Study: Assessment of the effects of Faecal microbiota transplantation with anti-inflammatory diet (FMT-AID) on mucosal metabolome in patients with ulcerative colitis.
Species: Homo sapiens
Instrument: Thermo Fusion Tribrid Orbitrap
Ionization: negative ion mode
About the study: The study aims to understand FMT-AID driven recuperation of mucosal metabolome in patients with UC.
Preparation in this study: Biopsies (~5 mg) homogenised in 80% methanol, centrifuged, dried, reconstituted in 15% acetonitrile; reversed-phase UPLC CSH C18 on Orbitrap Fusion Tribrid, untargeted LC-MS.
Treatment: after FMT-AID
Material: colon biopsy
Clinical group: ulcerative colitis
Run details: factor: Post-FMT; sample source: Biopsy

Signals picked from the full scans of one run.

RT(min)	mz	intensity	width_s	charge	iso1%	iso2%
2.29	254.922	6.9e3	16	-	-	-
2.32	181.072	7.7e4	7	-	-	-
2.32	355.914	5.4e3	16	-	-	-
2.35	448.077	1.4e4	51	-	-	-
2.35	165.040	7.3e3	57	-	-	-
2.38	372.105	8.0e4	14	1	14	-
2.38	418.097	5.7e4	59	1	18	-
2.38	360.153	1.3e4	21	-	-	-
2.38	98.949	7.9e3	35	-	-	-
2.38	202.072	6.5e3	14	-	-	-
2.38	221.030	5.9e3	20	-	-	-
2.41	310.025	3.1e4	27	-	-	-
2.41	378.012	1.6e4	18	-	-	-
2.41	243.069	1.6e4	20	-	-	-
2.41	289.077	1.5e4	20	-	-	-
2.41	231.099	8.9e3	16	-	-	-
2.41	106.023	6.9e3	66	-	-	-
2.41	182.046	6.6e3	34	-	-	-
2.41	346.006	6.1e3	21	-	-	-
2.44	316.042	4.2e4	25	-	-	-
2.44	91.013	2.9e4	9	-	-	-
2.44	383.123	2.5e4	20	-	-	-
2.44	324.989	1.6e4	21	-	-	-
2.44	300.026	1.5e4	25	-	-	-
2.44	196.985	1.2e4	25	-	-	-
2.44	480.067	1.2e4	48	-	-	-
2.44	327.997	1.0e4	18	-	-	-
2.44	384.029	9.3e3	11	-	-	-
2.44	175.025	8.5e3	11	-	-	-
2.44	295.094	8.1e3	27	-	-	-
2.44	232.998	7.6e3	12	-	-	-
2.44	146.046	6.3e3	20	-	-	-
2.44	184.890	5.7e3	16	-	-	-
2.47	456.084	1.5e4	16	-	-	-
2.47	360.099	1.1e4	37	-	-	-
2.47	196.062	9.8e3	9	-	-	-
2.50	189.040	9.4e4	18	1	8	-
2.50	88.040	5.7e4	16	-	-	-
2.50	198.038	4.0e4	14	-	-	-
2.50	90.994	3.6e4	21	-	-	-
2.50	289.013	1.6e4	18	-	-	-
2.50	243.020	1.4e4	14	-	-	-
2.50	243.056	1.1e4	16	-	-	-
2.50	260.009	1.1e4	18	-	-	-
2.50	175.061	1.0e4	43	-	-	-
2.50	424.136	1.0e4	14	-	-	-
2.50	306.048	7.9e3	11	-	-	-
2.50	139.004	7.4e3	43	-	-	-
2.50	523.053	6.4e3	14	-	-	-
2.53	554.124	2.9e4	21	1	18	-
2.53	200.056	2.6e4	21	-	-	-
2.53	243.055	2.4e4	16	-	-	-
2.53	289.058	2.2e4	11	-	-	-
2.53	309.109	1.4e4	16	-	-	-
2.53	289.081	1.3e4	11	-	-	-
2.53	333.058	1.2e4	20	-	-	-
2.53	243.072	1.0e4	7	-	-	-
2.53	441.008	9.0e3	9	-	-	-
2.53	161.894	8.2e3	80	-	-	-
2.53	347.110	8.2e3	12	-	-	-
2.53	363.107	7.3e3	16	-	-	-
2.53	359.004	6.4e3	11	-	-	-
2.56	333.094	1.0e5	18	1	14	-
2.56	357.055	9.3e4	16	1	13	-
2.56	387.985	9.2e4	18	1	13	-
2.56	319.078	8.5e4	18	1	12	-
2.56	280.042	7.9e4	20	1	12	-
2.56	473.074	4.1e4	16	1	17	-
2.56	290.065	2.8e4	16	-	-	-
2.56	244.060	2.8e4	16	-	-	-
2.56	110.025	2.6e4	25	-	-	-
2.56	331.079	2.2e4	18	-	-	-
2.56	269.059	2.1e4	16	-	-	-
2.56	342.987	1.7e4	18	-	-	-
2.56	373.020	1.6e4	18	-	-	-
2.56	437.967	1.6e4	20	-	-	-
2.56	594.179	1.6e4	20	-	-	-
2.56	333.032	1.5e4	16	-	-	-
2.56	307.055	1.3e4	23	-	-	-
2.56	190.888	1.1e4	119	-	-	-
2.56	349.089	1.0e4	12	-	-	-
2.56	72.267	9.2e3	12	-	-	-
2.56	304.115	7.0e3	12	-	-	-
2.59	379.037	7.8e4	16	1	16	-
2.59	289.059	2.4e4	18	-	-	-
2.59	455.972	2.2e4	18	-	-	-
2.59	278.018	2.2e4	28	-	-	-
2.59	140.035	1.8e4	87	-	-	-
2.59	189.021	1.1e4	110	-	-	-
2.59	541.061	1.0e4	14	-	-	-
2.59	377.956	9.8e3	11	-	-	-
2.59	301.021	7.6e3	12	-	-	-
2.59	303.043	6.7e3	7	-	-	-
2.59	419.026	6.2e3	11	-	-	-
2.59	217.083	6.0e3	12	-	-	-
2.62	130.087	4.3e4	57	-	-	-
2.62	116.931	1.6e4	41	-	-	-
2.62	284.026	1.5e4	39	-	-	-
2.62	289.124	1.4e4	14	-	-	-
2.62	328.033	9.0e3	16	-	-	-
2.62	231.020	8.9e3	21	-	-	-
2.62	243.947	8.1e3	50	-	-	-
2.62	199.098	6.9e3	55	-	-	-
2.62	450.035	6.4e3	11	-	-	-
2.65	275.010	7.5e4	44	1	9	-
2.65	321.015	5.7e4	44	-	-	-
2.65	191.946	3.1e4	53	-	-	-
2.65	91.013	2.7e4	12	-	-	-
2.65	276.018	2.3e4	27	-	-	-
2.65	406.105	2.2e4	21	-	-	-
2.65	389.003	2.1e4	30	-	-	-
2.65	246.887	2.0e4	78	-	-	-
2.65	260.045	1.2e4	39	-	-	-
2.65	342.997	1.1e4	41	-	-	-
2.65	280.014	1.1e4	37	-	-	-
2.65	259.934	8.1e3	46	-	-	-
2.65	306.022	8.0e3	80	-	-	-
2.65	474.092	7.2e3	16	-	-	-
2.65	286.970	7.1e3	28	-	-	-
2.65	137.035	6.7e3	32	-	-	-
2.65	101.005	6.5e3	12	-	-	-
2.65	176.952	6.0e3	11	-	-	-
2.68	173.538	4.2e4	23	-	-	-
2.68	184.986	1.7e4	163	-	-	-
2.68	232.945	1.6e4	67	-	-	-
2.68	438.985	1.0e4	20	-	-	-
2.68	456.990	8.8e3	16	-	-	-
2.71	88.988	7.4e4	110	-	-	-
2.71	184.916	3.4e4	74	-	-	-
2.71	196.985	1.7e4	18	-	-	-
2.71	370.998	1.6e4	27	-	-	-
2.71	197.032	1.5e4	67	-	-	-
2.71	248.910	1.0e4	60	-	-	-
2.71	486.084	9.8e3	55	-	-	-
2.71	196.885	7.8e3	64	-	-	-
2.71	158.014	7.7e3	74	-	-	-
2.74	164.957	5.7e4	80	-	-	-
2.74	129.976	3.9e4	51	-	-	-
2.74	248.900	1.7e4	43	-	-	-
2.74	89.034	1.5e4	18	-	-	-
2.74	449.026	1.2e4	59	-	-	-
2.74	89.015	1.1e4	14	-	-	-
2.74	234.977	9.3e3	83	-	-	-
2.74	123.946	9.2e3	50	-	-	-
2.74	116.942	9.0e3	112	-	-	-
2.74	164.895	8.6e3	106	-	-	-
2.74	254.917	8.3e3	41	-	-	-
2.74	208.917	7.1e3	18	-	-	-
2.74	221.082	6.8e3	39	-	-	-
2.74	75.016	6.1e3	48	-	-	-
2.74	201.906	5.7e3	34	-	-	-
2.77	146.966	1.0e5	28	-	-	-
2.77	157.901	3.2e4	50	-	-	-
2.77	378.919	2.3e4	32	-	-	-
2.77	104.021	1.5e4	62	-	-	-
2.77	273.073	1.3e4	12	-	-	-
2.77	579.027	1.2e4	282	-	-	-
2.77	118.998	1.1e4	106	-	-	-
2.77	236.927	1.1e4	90	-	-	-
2.77	143.933	1.1e4	55	-	-	-
2.77	102.933	9.6e3	25	-	-	-
2.77	187.889	8.4e3	94	-	-	-
2.77	172.061	7.9e3	122	-	-	-
2.77	163.061	7.3e3	28	-	-	-
2.77	178.880	6.7e3	18	-	-	-
2.77	226.966	6.2e3	20	-	-	-
2.77	172.937	5.5e3	39	-	-	-
2.80	164.947	6.0e4	82	-	-	-
2.80	173.926	2.9e4	82	-	-	-
2.80	422.088	2.8e4	46	-	-	-
2.80	307.891	2.2e4	73	-	-	-
2.80	142.914	1.5e4	18	-	-	-
2.80	90.995	1.1e4	44	-	-	-
2.80	170.941	9.9e3	55	-	-	-
2.80	212.998	8.7e3	48	-	-	-
2.80	202.916	7.8e3	14	-	-	-
2.80	451.121	6.7e3	11	-	-	-
2.80	347.103	6.7e3	19	-	-	-
2.80	311.834	6.7e3	12	-	-	-
2.80	309.880	6.5e3	23	-	-	-
2.82	192.929	5.2e4	82	-	-	-
2.82	248.961	5.2e4	44	-	-	-
2.82	310.931	5.0e4	39	-	-	-
2.82	242.011	3.9e4	18	-	-	-
2.82	146.938	3.2e4	51	-	-	-
2.82	186.904	2.8e4	23	-	-	-
2.82	129.936	2.3e4	30	-	-	-
2.82	205.933	1.8e4	50	-	-	-
2.82	162.893	1.8e4	119	-	-	-
2.82	281.950	1.3e4	20	-	-	-
2.82	291.865	1.3e4	30	-	-	-
2.82	303.981	1.2e4	16	-	-	-
2.82	130.033	1.0e4	16	-	-	-
2.82	446.906	9.3e3	23	-	-	-
2.82	116.931	9.2e3	18	-	-	-
2.82	142.953	9.0e3	23	-	-	-
2.82	155.874	8.8e3	21	-	-	-
2.82	309.998	8.2e3	14	-	-	-
2.82	252.916	7.4e3	21	-	-	-
2.82	238.997	7.3e3	35	-	-	-
2.82	155.071	7.0e3	50	-	-	-
2.82	180.912	6.8e3	46	-	-	-
2.82	325.901	6.4e3	34	-	-	-
2.85	174.023	4.5e4	18	-	-	-
2.85	241.883	3.1e4	73	-	-	-
2.85	142.996	2.9e4	108	-	-	-
2.85	353.896	2.5e4	43	-	-	-
2.85	261.851	2.1e4	43	-	-	-
2.85	285.073	1.5e4	30	-	-	-
2.85	233.947	1.5e4	73	-	-	-
2.85	235.945	1.1e4	12	-	-	-
2.85	248.919	1.0e4	48	-	-	-
2.85	232.915	9.0e3	44	-	-	-
2.85	150.026	7.9e3	37	-	-	-
2.85	309.857	7.9e3	25	-	-	-
2.85	163.897	7.7e3	16	-	-	-
2.85	232.935	7.6e3	25	-	-	-
2.85	357.924	7.5e3	11	-	-	-
2.85	403.879	7.1e3	25	-	-	-
2.85	266.924	5.8e3	16	-	-	-
2.88	190.928	6.8e4	78	-	-	-
2.88	303.084	6.4e4	30	1	16	-
2.88	72.993	4.9e4	122	-	-	-
2.88	98.956	3.3e4	272	-	-	-
2.88	186.929	2.3e4	53	-	-	-
2.88	365.884	2.2e4	76	-	-	-
2.88	371.901	2.2e4	43	-	-	-
2.88	205.936	2.1e4	83	-	-	-
2.88	352.854	2.0e4	73	-	-	-
2.88	283.913	8.8e3	39	-	-	-
2.88	203.936	7.8e3	51	-	-	-
2.88	328.904	7.8e3	21	-	-	-
2.88	110.976	7.2e3	28	-	-	-
2.88	135.902	7.2e3	32	-	-	-
2.88	359.853	7.2e3	28	-	-	-
2.88	320.887	6.2e3	27	-	-	-
2.88	188.933	5.6e3	14	-	-	-
2.91	198.936	6.4e4	110	-	-	-
2.91	91.013	4.3e4	12	-	-	-
2.91	233.931	3.3e4	110	-	-	-
2.91	257.914	2.5e4	78	-	-	-
2.91	228.997	1.8e4	110	-	-	-
2.91	89.034	1.5e4	18	-	-	-
2.91	258.916	1.4e4	78	-	-	-
2.91	73.970	1.3e4	101	-	-	-
2.91	309.870	1.2e4	19	-	-	-
2.91	133.050	1.1e4	376	-	-	-
2.91	440.889	1.1e4	28	-	-	-
2.91	227.894	9.2e3	74	-	-	-
2.91	359.871	8.8e3	32	-	-	-
2.91	421.884	8.4e3	27	-	-	-
2.91	208.932	8.1e3	78	-	-	-
2.91	322.887	8.0e3	34	-	-	-
2.91	237.908	7.6e3	28	-	-	-
2.91	102.949	7.4e3	37	-	-	-
2.91	132.868	7.1e3	12	-	-	-
2.91	90.908	6.0e3	55	-	-	-
2.91	252.904	5.8e3	30	-	-	-
2.91	174.960	5.6e3	23	-	-	-
2.91	424.818	5.3e3	14	-	-	-
2.91	221.030	5.0e3	12	-	-	-
2.94	336.060	3.5e4	30	-	-	-
2.94	275.919	1.6e4	43	-	-	-
2.94	411.012	1.3e4	21	-	-	-
2.94	159.894	1.3e4	129	-	-	-
2.94	247.963	1.2e4	51	-	-	-
2.94	237.930	1.1e4	83	-	-	-
2.94	356.831	8.6e3	46	-	-	-
2.94	414.043	7.4e3	39	-	-	-
2.94	262.912	7.3e3	28	-	-	-
2.94	142.929	7.0e3	99	-	-	-
2.94	263.071	6.5e3	14	-	-	-
2.94	277.937	6.3e3	16	-	-	-
2.94	184.993	6.3e3	16	-	-	-
2.94	433.872	6.0e3	30	-	-	-
2.94	171.947	5.8e3	14	-	-	-
2.94	329.839	5.8e3	20	-	-	-
2.97	171.027	4.7e4	12	-	-	-
2.97	335.891	4.6e4	74	-	-	-
2.97	179.936	2.5e4	44	-	-	-
2.97	275.880	1.5e4	74	-	-	-
2.97	232.998	1.3e4	14	-	-	-
2.97	119.947	1.1e4	28	-	-	-
2.97	291.884	1.1e4	71	-	-	-
2.97	325.073	9.6e3	23	-	-	-
2.97	197.940	8.3e3	41	-	-	-
2.97	437.849	7.6e3	23	-	-	-
2.97	385.868	6.5e3	19	-	-	-
2.97	248.078	6.4e3	16	-	-	-
2.97	112.972	6.1e3	12	-	-	-
3.00	127.015	3.6e4	414	-	-	-
3.00	91.013	3.4e4	9	-	-	-
3.00	226.918	3.1e4	108	-	-	-
3.00	316.948	2.0e4	35	-	-	-
3.00	266.090	1.7e4	18	-	-	-
3.00	204.967	1.5e4	89	-	-	-
3.00	176.960	1.1e4	105	-	-	-
3.00	88.012	1.0e4	350	-	-	-
3.00	313.092	8.7e3	16	-	-	-
3.00	143.935	8.4e3	43	-	-	-
3.00	369.861	8.2e3	66	-	-	-
3.00	299.919	7.6e3	39	-	-	-
3.00	420.841	6.9e3	20	-	-	-
3.00	145.942	5.5e3	16	-	-	-
3.03	302.066	8.3e4	19	1	13	34
3.03	329.085	5.7e4	19	1	14	-
3.03	303.914	4.1e4	76	-	-	-
3.03	216.034	2.8e4	14	-	-	-
3.03	194.924	2.0e4	78	-	-	-
3.03	209.927	1.3e4	50	-	-	-
3.03	375.878	1.2e4	30	-	-	-
3.03	325.066	1.0e4	21	-	-	-
3.03	157.087	9.0e3	122	-	-	-
3.03	356.121	8.8e3	12	-	-	-
3.03	75.010	8.6e3	37	-	-	-
3.03	211.098	8.4e3	128	-	-	-
3.03	342.106	8.2e3	11	-	-	-
3.03	113.061	8.1e3	55	-	-	-
3.03	318.077	8.1e3	19	-	-	-
3.03	286.908	8.1e3	41	-	-	-
3.03	291.875	7.1e3	25	-	-	-
3.03	173.118	7.1e3	85	-	-	-
3.03	268.869	6.8e3	30	-	-	-
3.03	200.933	5.7e3	25	-	-	-
3.03	149.045	5.2e3	16	-	-	-
3.06	237.088	2.2e4	14	-	-	-
3.06	273.002	1.3e4	90	-	-	-
3.06	219.931	1.2e4	66	-	-	-
3.06	376.086	1.0e4	96	-	-	-
3.06	162.934	8.9e3	62	-	-	-
3.06	251.938	7.6e3	76	-	-	-
3.06	187.942	7.3e3	23	-	-	-
3.06	139.040	6.4e3	37	-	-	-
3.06	228.960	6.3e3	16	-	-	-
3.06	336.891	5.5e3	12	-	-	-
3.09	204.942	2.7e4	50	-	-	-
3.09	173.007	1.8e4	87	-	-	-
3.09	184.890	7.4e3	66	-	-	-
3.09	139.015	6.2e3	21	-	-	-
3.09	195.051	5.9e3	19	-	-	-
3.12	171.103	9.2e3	131	-	-	-
3.12	177.021	9.0e3	83	-	-	-
3.12	374.068	8.1e3	11	-	-	-
3.12	240.871	7.3e3	67	-	-	-
3.15	361.091	5.0e4	16	-	-	-
3.15	238.913	3.6e4	21	-	-	-
3.15	257.078	2.7e4	19	-	-	-
3.15	88.004	1.3e4	430	-	-	-
3.15	351.062	1.1e4	12	-	-	-
3.15	322.072	9.4e3	16	-	-	-
3.15	158.893	8.5e3	103	-	-	-
3.15	135.045	8.3e3	126	-	-	-
3.15	435.119	8.2e3	20	-	-	-
3.15	196.941	7.9e3	34	-	-	-
3.15	662.061	7.5e3	11	-	-	-
3.15	659.583	7.2e3	12	-	-	-
3.15	112.051	7.0e3	30	-	-	-
3.18	655.109	9.6e4	18	1	29	-
3.18	637.601	2.3e4	14	-	-	-
3.18	378.081	2.0e4	12	-	-	-
3.18	611.169	1.7e4	14	-	-	-
3.18	99.045	9.8e3	106	-	-	-
3.18	182.075	7.6e3	50	-	-	-
3.18	162.933	7.2e3	11	-	-	-
3.18	280.938	6.7e3	12	-	-	-
3.18	91.099	5.8e3	16	-	-	-
3.21	306.077	6.4e4	16	1	10	-
3.21	671.074	3.3e4	18	1	36	-
3.21	732.044	2.3e4	18	1	41	-
3.21	677.091	2.2e4	19	1	33	-
3.21	630.119	2.2e4	11	-	-	-
3.21	611.116	2.0e4	12	-	-	-
3.21	338.067	2.0e4	16	-	-	-
3.21	102.019	1.8e4	422	-	-	-
3.21	237.092	1.7e4	11	-	-	-
3.21	667.065	1.2e4	16	-	-	-
3.21	611.183	1.1e4	12	-	-	-
3.21	199.072	1.0e4	20	-	-	-
3.21	242.176	9.1e3	128	-	-	-
3.21	155.035	8.5e3	82	-	-	-
3.21	652.101	8.1e3	9	-	-	-
3.21	237.917	8.1e3	14	-	-	-
3.21	644.119	7.5e3	7	-	-	-
3.21	168.981	7.0e3	30	-	-	-
3.21	610.980	6.9e3	7	3	143	-
3.21	544.238	5.9e3	7	-	-	-
3.24	67.905	1.0e5	16	-	-	-
3.24	664.057	1.0e5	18	1	30	9
3.24	649.092	9.5e4	18	1	24	-
3.24	207.015	9.2e4	112	-	-	-
3.24	67.906	2.9e4	18	-	-	-
3.24	711.071	2.4e4	18	1	42	-
3.24	194.906	2.3e4	35	-	-	-
3.24	68.016	2.2e4	16	-	-	-
3.24	709.111	2.0e4	16	1	31	-
3.24	648.592	1.6e4	11	-	-	-
3.24	70.347	1.5e4	16	-	-	-
3.24	240.052	1.5e4	50	-	-	-
3.24	641.110	1.4e4	11	-	-	-
3.24	68.127	8.3e3	11	-	-	-
